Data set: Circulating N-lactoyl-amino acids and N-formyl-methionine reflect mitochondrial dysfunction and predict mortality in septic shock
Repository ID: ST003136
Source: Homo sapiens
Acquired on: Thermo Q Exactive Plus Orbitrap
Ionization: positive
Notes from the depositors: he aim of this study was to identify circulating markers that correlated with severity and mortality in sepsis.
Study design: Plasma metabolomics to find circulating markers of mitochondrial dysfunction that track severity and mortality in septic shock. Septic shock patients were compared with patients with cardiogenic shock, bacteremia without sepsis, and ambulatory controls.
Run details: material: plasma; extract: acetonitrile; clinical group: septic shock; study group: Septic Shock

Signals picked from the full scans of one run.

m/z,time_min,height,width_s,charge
393.122,1.74,2.9e5,19,-
349.139,1.74,2.8e5,30,-
414.320,1.74,2.5e5,7,-
465.332,1.74,1.7e5,5,-
468.308,1.76,1.0e6,7,1
87.398,1.76,1.9e5,8,-
872.769,1.76,1.8e5,24,-
607.347,1.76,1.8e5,6,-
416.337,1.76,1.7e5,7,-
470.332,1.76,1.4e5,17,-
897.773,1.76,1.1e5,14,-
80.049,1.78,9.7e5,12,-
155.089,1.78,2.6e5,10,-
898.783,1.78,2.5e5,25,-
412.305,1.78,2.5e5,7,-
579.223,1.78,1.7e5,19,-
355.263,1.78,1.5e5,34,-
452.277,1.78,1.3e5,5,-
102.055,1.78,1.2e5,15,-
430.285,1.78,1.1e5,7,-
597.286,1.79,3.4e5,7,1
144.102,1.79,2.7e5,10,-
97.040,1.79,1.7e5,20,-
230.084,1.81,5.2e5,10,-
179.118,1.81,1.4e5,12,-
388.305,1.81,1.3e5,5,-
169.133,1.81,1.1e5,6,-
246.185,1.81,8.6e4,21,-
110.060,1.81,8.6e4,38,-
225.999,1.83,9.9e5,16,1
823.266,1.83,1.7e5,7,-
698.235,1.83,1.5e5,12,-
899.787,1.83,1.4e5,23,-
442.160,1.83,1.2e5,9,-
98.060,1.83,1.2e5,21,-
142.086,1.83,1.0e5,14,-
81.053,1.83,8.7e4,8,-
377.099,1.85,3.8e5,19,-
126.012,1.85,2.7e5,13,-
654.232,1.85,2.4e5,16,-
